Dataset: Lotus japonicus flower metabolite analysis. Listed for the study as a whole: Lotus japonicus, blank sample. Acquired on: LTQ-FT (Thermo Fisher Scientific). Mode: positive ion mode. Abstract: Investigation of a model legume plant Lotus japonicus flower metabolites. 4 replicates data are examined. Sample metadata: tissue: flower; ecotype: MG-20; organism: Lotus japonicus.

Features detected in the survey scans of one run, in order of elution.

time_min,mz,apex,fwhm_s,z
5.87,289.161,2.8e4,7,-
5.88,548.993,6.2e4,4,-
5.88,380.981,3.8e4,4,-
5.99,252.216,6.5e4,4,-
6.01,338.254,4.7e4,8,-
6.02,395.276,2.0e4,6,-
6.03,367.140,4.2e4,4,-
6.03,330.143,2.8e4,3,-
6.03,222.029,2.0e4,5,-
6.03,267.236,1.1e4,8,-
6.04,432.068,4.6e4,6,-
6.04,327.141,2.5e4,4,-
6.05,270.118,2.1e4,7,-
6.06,368.265,3.3e4,7,-
6.06,313.125,1.9e4,5,-
6.06,266.229,1.1e4,3,-
6.08,280.114,2.2e4,4,-
6.08,314.145,2.2e4,6,-
6.08,418.157,9.4e3,6,-
6.10,207.159,7.1e3,8,-
6.11,399.093,1.8e4,3,-
6.12,543.134,1.3e4,9,-
6.12,344.119,4.1e3,4,-
6.13,295.114,6.5e4,6,-
6.13,396.260,4.7e4,10,1
6.13,652.232,2.4e4,8,-
6.13,506.173,1.1e4,4,-
6.13,343.124,9.0e3,5,-
6.14,491.181,1.6e4,16,-
6.14,354.213,1.4e4,7,-
6.14,504.157,1.3e4,6,-
6.14,328.119,1.0e4,4,-
6.15,240.145,2.1e4,2,-
6.16,352.270,2.2e4,5,-
6.16,388.146,9.8e3,8,-
6.16,358.135,9.2e3,8,-
6.18,284.134,1.6e4,8,-
6.18,329.128,1.4e4,10,-
6.19,395.096,3.3e4,13,-
6.20,233.043,4.4e4,2,-
6.21,259.114,4.5e4,7,-
6.22,357.139,1.2e4,15,-
6.23,439.143,1.7e4,7,-
6.24,462.218,2.0e4,4,-
6.25,370.171,2.2e4,9,-
6.26,389.166,1.5e4,8,-
6.27,417.161,2.8e4,6,-
6.28,543.133,1.7e4,5,-
6.28,593.217,1.5e4,6,-
6.29,522.203,4.3e4,9,-
6.29,376.145,1.7e4,4,-
6.31,378.161,3.0e4,9,-
6.31,381.072,8.0e3,3,-
6.32,684.257,3.1e4,7,-
6.32,220.030,8.7e3,4,-
6.33,383.117,2.0e4,7,-
6.33,399.090,1.5e4,9,-
6.34,391.285,1.2e4,4,-
6.35,226.129,4.8e4,14,-
6.35,1044.386,3.3e4,5,-
6.36,287.163,2.2e4,6,-
6.37,707.225,2.1e4,6,-
6.38,203.053,2.3e4,11,-
6.38,724.202,2.0e4,7,-
6.40,236.113,9.8e3,4,-
6.40,399.091,9.1e3,4,-
6.44,716.284,1.4e4,8,-
6.45,374.166,6.0e4,8,-
6.45,608.205,4.9e4,10,-
6.45,395.096,2.6e4,8,-
6.45,629.135,2.3e4,7,-
6.46,445.142,3.1e4,7,-
6.46,284.134,2.0e4,5,-
6.46,221.077,1.4e4,7,-
6.47,427.095,2.8e4,4,-
6.48,295.268,5.0e4,13,-
6.48,291.069,1.9e4,4,-
6.48,215.018,1.1e4,3,-
6.49,1189.441,1.7e4,4,-
6.50,314.145,1.8e4,7,-
6.50,476.162,1.7e4,6,-
6.50,543.134,1.4e4,6,-
6.53,293.064,5.2e4,4,-
6.53,628.231,2.0e4,6,-
6.54,1065.317,4.0e4,4,-
6.54,252.217,3.7e4,10,-
6.54,446.188,3.2e4,7,-
6.54,614.253,2.5e4,4,-
6.54,724.202,2.2e4,7,-
6.54,723.171,1.3e4,3,-
6.54,488.199,1.2e4,6,-
6.55,300.166,2.4e4,3,-
6.55,383.078,2.3e4,7,-
6.55,287.162,1.9e4,3,-
6.56,476.198,3.3e4,5,-
6.58,382.083,3.2e4,25,-
6.58,1215.949,2.0e4,2,-
6.59,730.301,4.5e4,7,-
6.59,203.150,3.4e4,5,-
6.59,685.243,3.4e4,9,-
6.59,1387.016,3.3e4,4,-
6.60,370.171,4.6e4,5,-
6.60,343.124,3.6e4,8,-
6.60,1388.518,3.4e4,5,-
6.60,342.140,3.1e4,4,-
6.60,505.178,1.2e4,4,-
6.61,864.324,1.3e4,4,-
6.64,224.186,5.2e4,2,-
6.65,278.124,1.5e4,7,-
6.66,1144.433,3.4e4,7,-
6.66,1485.053,2.7e4,6,-
6.66,1313.492,2.4e4,4,-
6.66,313.249,1.7e4,10,-
6.67,1484.554,4.3e4,7,1
6.67,310.150,3.4e4,11,-
6.67,620.242,2.1e4,7,-
6.68,1484.439,6.4e4,3,-
6.69,1143.431,6.0e4,8,-
6.70,322.223,4.9e4,10,-
6.70,296.134,4.1e4,12,-
6.70,573.252,2.6e4,7,-
6.71,384.151,1.1e4,4,-
6.75,337.161,4.7e4,5,-
6.75,506.349,1.9e4,7,-
6.75,1407.445,1.9e4,8,-
6.76,400.182,1.3e4,5,-
6.77,846.313,3.8e4,7,-
6.77,1188.433,2.7e4,4,-
6.79,1065.319,3.3e4,10,1
6.79,383.079,1.6e4,13,-
6.80,707.225,5.7e4,13,-
6.80,724.203,2.8e4,13,-
6.80,340.124,2.2e4,9,-
6.81,250.210,1.7e4,4,-
6.81,547.236,2.8e4,6,-
6.81,1049.342,1.5e4,4,-
6.82,708.259,3.8e4,7,-
6.82,205.118,3.2e4,5,-
6.83,370.171,1.7e4,5,-
6.85,952.341,4.1e4,6,1
6.86,272.134,5.5e4,6,-
6.86,631.151,3.7e4,7,-
6.87,226.128,3.6e4,4,-
6.87,611.225,3.3e4,7,-
6.87,864.324,2.4e4,7,-
6.87,475.178,1.5e4,3,-
6.87,620.243,1.0e4,5,-
6.88,293.064,1.7e4,6,-
6.88,362.154,9.8e3,4,-
6.90,522.204,5.9e4,7,-
6.90,543.134,2.2e4,4,-
6.90,252.119,1.0e4,3,-
6.91,252.217,5.0e4,24,-
6.91,571.237,1.9e4,5,-
6.92,588.263,2.7e4,5,-
6.92,1027.389,2.0e4,7,-
6.92,224.186,1.9e4,16,-
6.92,322.296,1.1e4,18,-
6.92,523.207,9.7e3,4,-
6.93,770.156,3.2e4,7,-
6.95,677.184,1.3e4,5,-
6.96,207.158,3.8e4,2,-
6.96,428.037,4.3e4,9,-
6.96,1028.387,8.8e3,5,-
6.97,275.103,5.8e4,5,-
6.97,326.171,1.1e4,3,-
6.98,335.064,3.7e4,7,-
6.98,351.070,8.1e3,8,-
7.00,584.205,1.9e4,8,-
7.00,287.162,1.0e4,9,-
7.01,263.017,3.4e4,13,-
7.04,242.087,5.6e4,11,-
7.04,490.178,5.5e4,10,-
7.04,511.107,1.9e4,9,-
7.04,204.087,1.5e4,10,-
7.04,606.086,1.2e4,5,-
7.05,684.258,2.7e4,11,-
7.05,270.119,9.3e3,8,-
7.06,457.117,1.6e4,5,-
7.06,452.162,1.5e4,5,-
7.06,491.181,9.6e3,6,-
7.07,629.134,2.8e4,7,-
7.07,233.063,2.3e4,10,-
7.09,249.037,6.2e4,8,-
7.09,443.138,4.4e4,6,-
7.09,256.139,2.9e4,7,-
7.09,459.104,2.6e4,7,-
7.10,473.087,2.0e4,5,-
7.10,346.161,1.5e4,3,-
7.10,391.285,1.5e4,20,-
7.10,326.145,1.4e4,4,-
7.10,242.077,7.1e3,3,-
7.11,742.263,2.1e4,7,-
7.11,229.111,1.1e4,4,-
7.12,293.063,4.0e4,7,-
7.12,294.259,1.5e4,5,-
7.15,800.270,3.7e4,5,-
7.16,445.194,5.5e4,4,-
7.17,522.204,2.5e4,2,-
7.17,351.069,2.3e4,5,-
